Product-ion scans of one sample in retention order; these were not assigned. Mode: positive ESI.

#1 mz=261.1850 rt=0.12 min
mass: [87.0451,116.0538,149.0254,205.1245,261.1846]
height: [61,60,647,195,999]

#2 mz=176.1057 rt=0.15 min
mass: [79.0557,81.9541,82.0533,86.0248,87.0452,88.0221,93.0460,93.0710,94.0537,95.0617,105.0713,107.0867,108.0696,121.0661,121.1026,134.0714,135.0793,136.0878,137.0979,148.0774,149.0973,151.0402,153.0912,176.1056]
height: [45,39,296,62,72,272,45,39,135,63,69,38,168,42,49,400,999,36,39,39,45,55,47,701]

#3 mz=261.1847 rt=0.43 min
mass: [75.9546,87.0452,116.0541,149.0235,156.9846,205.1259,261.1844]
height: [47,60,77,758,59,78,999]

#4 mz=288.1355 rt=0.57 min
mass: [86.0969,103.0545,113.0712,116.0707,120.0810,121.0843,123.0571,124.0606,131.0493,135.0446,139.0392,143.1180,149.0596,166.0862,167.0207,167.0899,171.1492,173.0119,173.1286,176.1186,185.1649,187.1443,212.0711,227.0889,230.0811,257.1114,272.1605]
height: [50,18,11,33,999,99,297,18,33,11,10,15,33,760,26,94,11,13,16,11,13,11,12,17,65,12,20]

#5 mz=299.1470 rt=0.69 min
mass: [83.0503,85.0296,86.0975,95.0503,99.0455,110.0728,116.0716,120.0810,121.0407,137.0618,139.0402,139.0510,140.1444,149.0618,151.0389,152.0582,156.0779,157.0857,166.0862,167.0725,169.0519,177.1412,181.0510,183.1506,187.1100,191.0240,239.0931,241.1044,255.0550,268.1688,273.0687,281.1397,282.1750,283.1527,284.1436,299.1515]
height: [14,33,16,12,16,80,14,183,14,12,14,13,13,14,55,29,27,40,158,38,99,78,13,22,17,15,39,70,17,34,29,32,12,12,14,999]

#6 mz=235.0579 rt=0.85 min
mass: [83.0502,87.0451,95.0505,97.0662,99.0455,107.0867,109.0664,111.0819,116.9670,120.0819,123.0818,125.0974,127.0763,135.0824,136.0775,139.0510,139.0766,141.0562,153.0931,155.1079,157.0873,166.0885,167.0716,177.0553,181.0870,183.9147,189.0464,195.0155,199.0657,199.0998,207.0317,213.0248,213.9261,217.0479,217.1004,235.0576]
height: [117,49,215,130,78,58,155,77,144,129,48,47,48,51,53,95,143,55,157,59,47,135,50,192,110,48,184,144,57,208,244,243,174,59,56,999]

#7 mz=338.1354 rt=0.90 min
mass: [120.0823,121.0412,139.0501,140.0693,150.0661,166.0881,206.0657,206.0922,207.0954,321.0623]
height: [32,31,40,11,56,11,31,999,130,35]

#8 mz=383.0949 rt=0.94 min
mass: [85.0294,86.0974,95.0501,104.1081,110.0727,120.0820,125.0969,126.1007,136.0769,140.0682,143.1082,181.0746,182.8403,183.0997,184.0752,185.0419,221.0448,225.1117,241.0414,252.0752,294.1841,338.1736,383.0940]
height: [20,12,15,16,20,49,17,14,14,264,28,68,14,107,14,159,78,26,15,17,17,21,999]

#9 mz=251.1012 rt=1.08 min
mass: [79.0552,81.0709,85.0294,87.0454,89.0610,93.0709,95.0504,95.0866,97.0661,99.0451,103.0404,107.0870,109.0659,111.0814,120.0819,121.0413,123.0449,123.0816,125.0608,125.0979,133.0872,135.0815,136.0751,137.0770,139.0404,143.1078,152.0338,166.0885,183.0158,183.1012,187.0292,191.0712,193.0869,205.0409,235.1079,251.1034]
height: [17,21,20,43,18,34,39,16,18,34,67,62,19,17,36,85,19,22,16,96,36,17,192,167,19,38,163,40,16,23,21,60,179,21,420,999]

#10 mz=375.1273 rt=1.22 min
mass: [84.0453,86.0978,88.0407,116.0722,123.0451,130.1233,132.1027,137.0612,139.0768,140.0692,175.0381,177.0562,215.0548,217.0485,217.0850,245.0774,313.1312,329.1058,365.7244,375.1259]
height: [23,65,17,20,22,23,18,78,21,21,18,18,18,17,69,17,113,24,21,999]

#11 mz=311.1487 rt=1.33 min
mass: [81.0349,85.0296,89.0609,91.0555,95.0506,95.0616,95.0867,97.0297,99.0451,107.0865,109.0298,109.1025,110.0717,111.0451,115.0764,121.0411,125.0610,127.0403,136.0768,139.0406,139.0514,151.0390,153.0921,156.0781,165.0919,169.0517,221.1680,266.1862,267.1239,268.0204,293.1125,293.1456,295.0858,295.1194,295.1559,311.1527]
height: [63,30,20,52,27,23,19,22,45,24,45,18,95,20,17,75,55,19,17,25,25,647,15,23,18,55,64,207,69,16,30,57,78,37,51,999]

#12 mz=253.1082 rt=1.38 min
mass: [87.0457,93.0713,95.0509,95.0868,97.0665,99.0446,107.0871,109.0654,110.0718,111.0452,119.0867,121.0413,121.0661,123.0454,123.0817,135.0811,136.0757,137.0968,147.0812,151.0392,156.0773,165.0549,193.0836,194.0871,195.1025,208.0964,223.0942,235.0930,237.0731]
height: [19,10,31,14,20,33,21,35,34,10,20,21,10,19,23,10,135,11,20,25,26,19,999,124,16,79,39,24,11]

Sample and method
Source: Homo sapiens
Instrument: Q Exactive
Preparation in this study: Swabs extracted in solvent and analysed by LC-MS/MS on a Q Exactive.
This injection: material: skin swab; area: right
Data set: MS Group 3 through 3
